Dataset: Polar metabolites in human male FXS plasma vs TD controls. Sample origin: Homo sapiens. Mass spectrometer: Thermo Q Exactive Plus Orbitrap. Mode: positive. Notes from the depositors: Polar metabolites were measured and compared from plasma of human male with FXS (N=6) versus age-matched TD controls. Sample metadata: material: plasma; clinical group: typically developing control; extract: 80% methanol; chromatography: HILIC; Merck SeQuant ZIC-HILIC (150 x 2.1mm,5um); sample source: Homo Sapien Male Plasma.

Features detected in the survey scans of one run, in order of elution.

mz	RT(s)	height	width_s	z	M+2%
127.087	942	5.5e5	22	-	-
869.796	942	9.7e4	39	-	-
338.908	942	4.4e4	14	-	-
231.181	942	4.1e4	33	-	-
116.118	942	3.6e4	14	-	-
959.325	944	1.1e5	25	-	-
869.898	944	1.0e5	20	-	-
167.118	944	4.7e4	64	-	-
123.060	944	4.4e4	13	-	-
88.073	945	7.2e4	56	-	-
103.956	945	5.0e4	35	-	-
148.108	945	4.7e4	35	-	-
182.081	945	4.2e4	19	-	-
182.092	945	4.2e4	26	-	-
965.438	945	4.0e4	12	-	-
316.189	947	4.8e4	29	-	-
97.084	947	4.5e4	23	-	-
82.066	947	4.1e4	16	-	-
193.122	947	3.7e4	14	-	-
150.112	947	3.6e4	9	-	-
966.216	948	8.1e4	14	2	-
118.091	948	6.1e4	12	-	-
959.159	948	5.8e4	17	-	-
128.107	948	4.9e4	46	-	-
158.117	948	4.1e4	9	-	-
188.139	948	3.6e4	10	-	-
120.081	949	5.7e4	7	-	-
120.066	949	4.5e4	36	-	-
150.091	951	3.9e4	13	-	-
908.838	952	5.8e4	12	-	-
105.074	952	4.3e4	39	-	-
118.091	954	6.9e4	13	-	-
87.056	954	4.7e4	16	-	-
83.086	954	4.5e4	22	-	-
136.097	954	3.9e4	16	-	-
140.997	954	3.5e4	25	-	-
127.087	955	5.6e5	9	-	-
180.138	955	4.4e4	14	-	-
909.099	957	6.3e4	19	-	-
915.572	958	1.4e5	6	-	-
119.085	958	1.1e5	20	-	-
103.087	958	4.5e4	23	-	-
120.091	958	4.2e4	17	-	-
122.096	958	4.1e4	16	-	-
173.092	958	4.0e4	14	-	-
124.112	960	4.6e4	9	-	-
156.102	960	4.4e4	9	-	-
209.092	960	4.4e4	17	-	-
915.523	961	7.1e4	17	-	-
155.982	961	4.1e4	14	-	-
168.102	961	3.7e4	19	-	-
126.102	962	2.9e5	6	-	-
119.086	962	1.2e5	20	-	-
338.908	962	4.2e4	23	-	-
959.437	964	1.0e5	19	-	-
959.324	964	6.2e4	13	-	-
91.095	964	5.8e4	20	-	-
215.157	964	4.2e4	25	-	-
239.106	967	7.0e4	32	-	-
198.123	967	4.5e4	61	-	-
172.169	967	3.7e4	33	-	-
150.112	968	4.6e4	22	-	-
233.914	968	4.6e4	30	-	-
193.122	968	4.5e4	16	-	-
100.025	968	4.0e4	9	-	-
109.101	968	3.8e4	12	-	-
869.998	970	8.7e4	14	-	-
869.848	970	7.8e4	12	-	-
118.090	970	5.7e4	10	-	-
863.595	970	4.4e4	9	-	-
915.576	971	9.9e4	12	-	-
908.889	971	9.7e4	13	-	-
966.272	973	9.9e4	12	-	-
184.108	973	3.8e4	12	-	-
189.160	974	4.3e4	20	-	-
453.902	974	4.0e4	9	-	-
230.139	974	3.9e4	13	-	-
126.103	975	2.8e5	23	-	-
160.116	975	3.5e4	7	-	-
166.064	977	4.6e4	10	-	-
168.138	978	4.6e4	12	-	-
168.113	978	4.5e4	9	-	-
915.890	980	1.3e5	7	-	-
192.138	980	4.6e4	20	-	-
198.123	980	3.8e4	10	-	-
870.098	981	4.3e4	20	-	-
103.123	981	3.9e4	17	-	-
151.061	983	5.0e4	28	-	-
